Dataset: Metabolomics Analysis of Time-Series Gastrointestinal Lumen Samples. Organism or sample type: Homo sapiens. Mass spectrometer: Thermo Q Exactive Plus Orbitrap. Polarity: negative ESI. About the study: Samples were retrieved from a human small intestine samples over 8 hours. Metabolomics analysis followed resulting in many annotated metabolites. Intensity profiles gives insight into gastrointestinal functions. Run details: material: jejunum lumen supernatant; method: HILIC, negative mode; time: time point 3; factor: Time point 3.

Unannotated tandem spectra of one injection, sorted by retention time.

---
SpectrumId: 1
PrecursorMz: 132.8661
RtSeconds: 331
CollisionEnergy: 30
x: [66.204, 78.501, 112.850, 132.866]
y: [27, 28, 34, 999]

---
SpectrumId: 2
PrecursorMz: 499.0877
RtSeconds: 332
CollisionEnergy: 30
x: [124.831]
y: [999]

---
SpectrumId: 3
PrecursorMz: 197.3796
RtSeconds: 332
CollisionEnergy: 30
x: [72.762, 79.961, 89.888, 112.492, 178.880]
y: [935, 959, 893, 978, 999]

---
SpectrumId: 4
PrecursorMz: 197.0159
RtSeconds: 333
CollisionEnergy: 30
x: [96.344, 103.444, 104.691, 139.566, 190.777]
y: [864, 898, 999, 881, 825]

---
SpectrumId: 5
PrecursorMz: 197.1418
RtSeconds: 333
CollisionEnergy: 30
x: [60.127, 63.092, 74.905, 133.365, 143.180]
y: [936, 923, 814, 965, 999]

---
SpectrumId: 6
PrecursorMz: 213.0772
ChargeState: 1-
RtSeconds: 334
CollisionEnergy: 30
x: [63.961, 64.969, 103.121, 114.087, 116.089, 142.001, 147.099, 149.115, 213.077]
y: [49, 111, 11, 11, 11, 13, 80, 114, 999]

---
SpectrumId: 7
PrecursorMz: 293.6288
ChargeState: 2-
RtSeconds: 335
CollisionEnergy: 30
x: [73.406, 79.956, 96.958, 138.900, 293.629]
y: [7, 6, 23, 5, 999]

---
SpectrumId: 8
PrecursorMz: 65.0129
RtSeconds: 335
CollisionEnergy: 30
x: [64.005, 65.013]
y: [19, 999]

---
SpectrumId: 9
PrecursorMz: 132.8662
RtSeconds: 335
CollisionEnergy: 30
x: [53.710, 56.857, 69.859, 80.330, 128.891, 132.866]
y: [12, 12, 14, 11, 13, 999]

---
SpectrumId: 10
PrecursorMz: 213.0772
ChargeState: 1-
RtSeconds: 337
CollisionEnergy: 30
x: [58.022, 63.961, 64.969, 93.052, 112.095, 141.000, 147.100, 149.115, 197.074, 197.097, 197.991, 213.077]
y: [9, 45, 115, 14, 9, 13, 20, 88, 40, 49, 13, 999]

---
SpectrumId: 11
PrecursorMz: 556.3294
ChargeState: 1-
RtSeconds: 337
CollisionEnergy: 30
x: [139.078, 139.091, 556.329]
y: [11, 6, 999]

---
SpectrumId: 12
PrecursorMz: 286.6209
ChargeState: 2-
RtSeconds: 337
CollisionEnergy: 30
x: [50.615, 50.732, 71.654, 75.046, 96.959, 102.410, 112.863, 132.700, 143.595, 208.653, 286.621, 476.281]
y: [10, 11, 12, 11, 132, 10, 11, 11, 9, 11, 999, 53]

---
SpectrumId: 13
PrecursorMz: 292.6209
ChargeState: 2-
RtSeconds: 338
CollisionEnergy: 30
x: [56.649, 73.154, 79.956, 93.993, 95.951, 96.958, 106.882, 107.199, 120.718, 147.930, 150.362, 155.291, 185.318, 199.836, 240.089, 284.073, 292.621, 339.386, 395.865, 488.289, 510.131]
y: [6, 8, 10, 6, 8, 36, 6, 6, 6, 6, 6, 6, 6, 25, 6, 7, 999, 6, 8, 7, 7]

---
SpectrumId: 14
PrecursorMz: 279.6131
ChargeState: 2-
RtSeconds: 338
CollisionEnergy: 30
x: [96.958, 279.613, 462.266, 463.269]
y: [369, 999, 176, 31]

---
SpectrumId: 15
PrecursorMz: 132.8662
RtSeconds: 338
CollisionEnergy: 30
x: [75.871, 101.316, 103.730, 132.866]
y: [13, 17, 14, 999]

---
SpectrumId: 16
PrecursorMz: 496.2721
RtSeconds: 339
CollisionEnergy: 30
x: [60.971, 77.966, 197.225, 257.943, 496.272]
y: [14, 14, 133, 16, 999]

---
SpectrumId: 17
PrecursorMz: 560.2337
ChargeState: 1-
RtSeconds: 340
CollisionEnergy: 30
x: [96.959, 462.265, 480.277]
y: [82, 237, 999]

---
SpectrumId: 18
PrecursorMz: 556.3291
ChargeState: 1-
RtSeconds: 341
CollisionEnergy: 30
x: [139.077, 139.091, 556.329]
y: [11, 6, 999]

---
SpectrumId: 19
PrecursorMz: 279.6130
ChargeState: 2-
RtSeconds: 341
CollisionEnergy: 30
x: [96.958, 279.613, 462.267, 463.270]
y: [308, 999, 154, 18]

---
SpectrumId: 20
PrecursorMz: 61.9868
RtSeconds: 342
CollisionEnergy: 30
x: [61.987]
y: [999]

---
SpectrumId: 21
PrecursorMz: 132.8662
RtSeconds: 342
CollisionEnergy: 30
x: [50.228, 53.781, 55.725, 121.846, 132.866]
y: [11, 12, 10, 12, 999]

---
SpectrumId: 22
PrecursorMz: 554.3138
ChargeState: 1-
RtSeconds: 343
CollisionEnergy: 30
x: [61.590, 61.593, 554.313]
y: [31, 10, 999]

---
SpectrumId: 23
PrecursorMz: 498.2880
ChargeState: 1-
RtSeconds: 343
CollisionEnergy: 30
x: [55.364, 55.368, 124.568, 197.728, 498.288]
y: [31, 14, 12, 16, 999]

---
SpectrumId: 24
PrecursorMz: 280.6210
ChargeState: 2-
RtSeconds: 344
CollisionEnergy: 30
x: [96.958, 197.520, 280.621, 304.210, 463.268, 464.282]
y: [180, 36, 999, 7, 9, 83]

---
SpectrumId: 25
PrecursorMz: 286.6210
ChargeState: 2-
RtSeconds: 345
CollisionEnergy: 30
x: [51.947, 71.654, 96.958, 104.754, 286.621, 370.816, 476.284]
y: [7, 9, 113, 7, 999, 8, 46]

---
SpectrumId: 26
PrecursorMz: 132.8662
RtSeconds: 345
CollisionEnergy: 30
x: [131.389, 132.866]
y: [10, 999]

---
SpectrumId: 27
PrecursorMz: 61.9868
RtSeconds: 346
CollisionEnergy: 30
x: [61.987]
y: [999]

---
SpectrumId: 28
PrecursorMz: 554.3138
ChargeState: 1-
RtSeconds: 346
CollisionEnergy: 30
x: [197.076, 282.905, 304.213, 554.314]
y: [163, 21, 39, 999]

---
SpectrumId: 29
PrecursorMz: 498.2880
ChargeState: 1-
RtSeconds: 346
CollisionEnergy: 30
x: [55.365, 498.288]
y: [28, 999]

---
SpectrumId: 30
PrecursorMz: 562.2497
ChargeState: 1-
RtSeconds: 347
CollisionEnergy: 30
x: [482.293]
y: [999]

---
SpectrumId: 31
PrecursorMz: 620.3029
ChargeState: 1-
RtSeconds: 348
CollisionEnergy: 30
x: [482.293, 562.247]
y: [999, 50]

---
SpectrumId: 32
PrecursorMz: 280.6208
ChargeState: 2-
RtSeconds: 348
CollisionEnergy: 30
x: [70.153, 70.158, 96.958, 280.621, 464.282, 465.285]
y: [10, 7, 100, 999, 48, 6]

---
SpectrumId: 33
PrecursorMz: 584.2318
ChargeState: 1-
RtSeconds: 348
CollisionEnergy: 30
x: [64.914, 96.958, 131.089, 146.067, 338.202, 409.066, 464.282, 584.232]
y: [26, 159, 18, 20, 19, 21, 220, 999]

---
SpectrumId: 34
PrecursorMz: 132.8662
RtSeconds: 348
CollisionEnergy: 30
x: [50.361, 59.759, 61.987, 66.058, 94.322, 132.866]
y: [10, 11, 9, 9, 12, 999]

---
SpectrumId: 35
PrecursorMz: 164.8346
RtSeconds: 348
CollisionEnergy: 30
x: [51.577, 61.141, 70.582, 121.028, 132.417, 136.217, 164.835]
y: [17, 20, 15, 120, 18, 19, 999]

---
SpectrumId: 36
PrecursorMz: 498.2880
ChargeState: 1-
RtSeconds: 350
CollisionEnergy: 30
x: [55.365, 55.368, 63.937, 169.963, 498.288]
y: [27, 12, 6, 6, 999]

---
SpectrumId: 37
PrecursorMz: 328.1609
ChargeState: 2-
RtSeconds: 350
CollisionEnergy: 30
x: [56.010, 57.033, 71.012, 75.007, 85.028, 96.959, 108.510, 112.015, 113.023, 319.155, 328.161, 481.296, 482.304, 503.025, 581.313, 585.212]
y: [17, 19, 23, 334, 200, 411, 19, 17, 81, 19, 999, 272, 24, 21, 31, 17]

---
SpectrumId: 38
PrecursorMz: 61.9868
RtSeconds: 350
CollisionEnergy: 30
x: [61.987]
y: [999]

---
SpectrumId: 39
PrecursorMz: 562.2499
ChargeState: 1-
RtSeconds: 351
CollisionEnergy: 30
x: [59.902, 130.150, 401.693, 482.293]
y: [63, 60, 74, 999]

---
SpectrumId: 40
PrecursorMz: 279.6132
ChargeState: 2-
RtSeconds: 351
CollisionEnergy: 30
x: [54.319, 69.901, 82.693, 96.958, 111.422, 135.068, 140.363, 153.364, 165.657, 176.452, 197.701, 279.613, 304.210, 462.267]
y: [10, 15, 11, 177, 12, 11, 11, 13, 11, 13, 65, 999, 14, 76]
